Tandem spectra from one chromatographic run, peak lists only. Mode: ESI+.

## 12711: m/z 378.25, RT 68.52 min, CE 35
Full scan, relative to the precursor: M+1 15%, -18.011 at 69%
360.383 100; 361.216 64; 207.260 26; 291.280 25; 314.290 24; 288.975 19; 148.153 19; 209.104 18; 144.883 17; 181.065 16; 329.169 13; 226.981 12; 293.065 11; 135.093 10; 131.015 10; 346.967 9; 301.103 9; 315.140 8.

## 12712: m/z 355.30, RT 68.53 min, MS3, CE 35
337.315 100; 319.386 84; 245.177 43; 227.169 42; 241.260 41; 209.133 19; 159.184 18; 273.316 17; 295.274 17; 309.394 13; 229.291 13; 199.240 12; 237.170 11; 215.138 11; 213.205 10; 251.255 10; 201.055 9; 157.109 9.

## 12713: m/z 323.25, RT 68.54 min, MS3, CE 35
305.320 100; 247.292 41; 281.381 32; 197.147 26; 133.005 19; 168.922 18; 245.111 17; 229.497 16; 155.060 14; 183.056 13; 149.117 13; 241.491 12; 203.371 12; 130.666 10; 171.098 9; 287.359 9; 121.017 9; 147.136 8.

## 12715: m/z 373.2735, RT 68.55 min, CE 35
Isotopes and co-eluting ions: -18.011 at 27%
355.333 100; 337.357 12.

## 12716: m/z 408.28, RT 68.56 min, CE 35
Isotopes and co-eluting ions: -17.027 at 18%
391.461 100; 337.198 93; 341.111 73; 376.294 51; 270.995 38; 243.050 28; 350.255 26; 239.154 22; 362.012 21; 297.058 21; 231.143 17; 359.185 16; 295.015 15; 313.082 15; 373.367 14; 233.082 14; 389.395 11; 355.268 11.

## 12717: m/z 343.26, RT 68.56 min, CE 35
325.247 100; 307.261 4.

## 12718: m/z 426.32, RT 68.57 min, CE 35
373.232 100; 391.128 24; 355.354 23; 408.268 9; 409.313 5.

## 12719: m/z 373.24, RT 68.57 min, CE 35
355.306 100; 337.361 12; 319.300 5.

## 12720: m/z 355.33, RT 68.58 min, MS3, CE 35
337.354 100; 319.385 81; 227.213 38; 241.256 32; 213.215 24; 295.208 18; 245.193 15; 199.153 14; 273.179 13; 255.284 12; 309.268 11; 144.971 10; 299.239 10; 185.274 10; 259.242 9; 253.938 9; 175.124 8; 201.168 8.

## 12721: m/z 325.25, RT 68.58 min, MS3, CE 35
307.302 100; 247.255 53; 185.080 18; 142.920 13; 111.062 12; 225.238 12; 169.089 9; 135.112 9; 156.936 8; 269.338 8; 197.300 8; 283.401 8; 116.918 8; 279.583 8; 251.067 7; 129.030 6; 123.125 6; 223.074 5.

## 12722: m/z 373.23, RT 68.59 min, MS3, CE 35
355.434 100; 337.269 15; 319.235 7.

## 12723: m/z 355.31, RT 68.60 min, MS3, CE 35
337.369 100; 319.288 88; 227.202 38; 213.204 27; 241.201 26; 245.226 24; 199.150 16; 255.385 14; 273.289 13; 201.131 13; 295.261 12; 209.145 10; 187.098 10; 259.178 9; 261.158 8; 247.237 8; 254.721 8; 239.282 7.

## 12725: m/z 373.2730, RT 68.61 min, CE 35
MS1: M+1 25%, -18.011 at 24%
355.316 100; 337.246 9.

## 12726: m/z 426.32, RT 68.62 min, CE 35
373.171 100; 355.338 20; 390.999 15; 390.345 6; 408.916 4.

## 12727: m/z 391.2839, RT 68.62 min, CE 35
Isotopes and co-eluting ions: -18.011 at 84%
374.159 100; 149.072 89; 343.284 65; 383.032 48; 375.183 37; 261.031 34; 166.971 32; 136.994 30; 359.870 26; 361.322 20; 275.016 19; 280.088 19; 168.149 14; 237.094 12; 357.309 12; 147.136 11; 133.174 11; 261.767 9.

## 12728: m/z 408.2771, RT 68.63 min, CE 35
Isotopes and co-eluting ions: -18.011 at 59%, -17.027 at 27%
390.272 100; 362.230 98; 391.381 75; 372.412 63; 285.304 60; 348.257 47; 337.146 32; 313.267 32; 379.303 27; 388.433 24; 355.199 22; 359.045 22; 199.174 21; 266.991 21; 377.185 21; 277.059 20; 363.163 18; 346.217 18.

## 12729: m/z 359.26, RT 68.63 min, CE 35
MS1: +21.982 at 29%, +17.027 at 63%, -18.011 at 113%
341.237 100; 323.268 13; 251.275 13; 265.226 11; 313.071 7; 262.710 5.

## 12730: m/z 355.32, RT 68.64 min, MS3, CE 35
337.379 100; 319.249 69; 227.128 32; 245.166 26; 241.219 25; 213.203 18; 273.177 17; 199.184 16; 209.166 16; 295.207 13; 259.278 10; 255.343 9; 299.344 9; 261.118 9; 313.348 7; 215.051 7; 309.356 7; 287.388 6.

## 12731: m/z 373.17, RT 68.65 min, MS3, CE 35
355.316 100; 337.341 13; 319.374 7.

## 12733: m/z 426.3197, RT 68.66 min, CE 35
373.235 100; 355.350 20; 391.225 16; 408.246 4.

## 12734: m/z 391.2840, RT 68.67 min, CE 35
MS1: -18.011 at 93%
374.326 100; 356.386 73; 280.242 64; 150.124 60; 375.239 59; 148.864 38; 261.251 22; 167.867 19; 338.315 18; 307.121 18; 260.319 17; 342.349 16; 167.034 16; 347.233 16; 136.841 13; 343.401 11; 357.275 11; 348.197 10.

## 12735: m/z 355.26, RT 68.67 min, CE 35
337.288 100; 319.315 28; 313.745 21; 227.155 13; 241.216 9; 213.217 9; 295.358 8; 245.068 7; 209.244 6; 255.257 6; 273.242 5; 261.244 5; 159.194 4.

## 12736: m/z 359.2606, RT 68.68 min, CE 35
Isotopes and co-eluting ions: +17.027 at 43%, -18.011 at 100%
341.294 100; 323.223 9; 251.271 8; 247.088 5.

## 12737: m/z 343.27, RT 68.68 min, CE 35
325.254 100; 307.294 5.

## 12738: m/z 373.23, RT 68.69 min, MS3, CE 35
355.457 100; 337.353 9; 319.500 7.

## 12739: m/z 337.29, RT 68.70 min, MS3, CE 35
319.295 100; 243.254 14; 301.288 13; 241.074 12; 261.268 10; 141.101 8; 225.116 8; 130.988 6; 237.109 5; 249.474 5; 195.082 5; 180.901 5; 281.177 5; 201.142 5; 187.122 5; 189.256 4; 160.968 4; 133.057 4.

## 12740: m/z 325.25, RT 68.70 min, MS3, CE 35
307.285 100; 247.071 69; 151.083 21; 132.882 18; 194.804 14; 225.103 14; 211.179 12; 137.128 12; 184.849 11; 279.385 10; 239.194 8; 129.013 8; 111.055 8; 289.602 8; 196.924 8; 209.232 7; 171.032 7; 213.018 7.

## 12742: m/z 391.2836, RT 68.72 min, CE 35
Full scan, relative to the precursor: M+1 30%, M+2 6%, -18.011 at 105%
374.142 100; 356.396 56; 280.026 40; 148.940 35; 361.237 32; 276.347 31; 342.980 24; 113.889 17; 250.935 15; 380.317 11; 338.333 10; 279.141 7.

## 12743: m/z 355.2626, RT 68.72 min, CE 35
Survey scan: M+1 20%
337.319 100; 319.347 21; 313.888 13; 227.263 11; 255.184 9; 241.296 5; 327.208 4; 199.199 4; 245.261 4.

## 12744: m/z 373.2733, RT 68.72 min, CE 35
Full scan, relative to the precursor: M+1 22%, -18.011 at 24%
356.245 100; 338.403 5.

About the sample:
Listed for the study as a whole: food metagenome, blank sample
MS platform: LTQ-FT (Thermo Fisher Scientific)
Sample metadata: organism: food metagenome; food: Yogurt
Project: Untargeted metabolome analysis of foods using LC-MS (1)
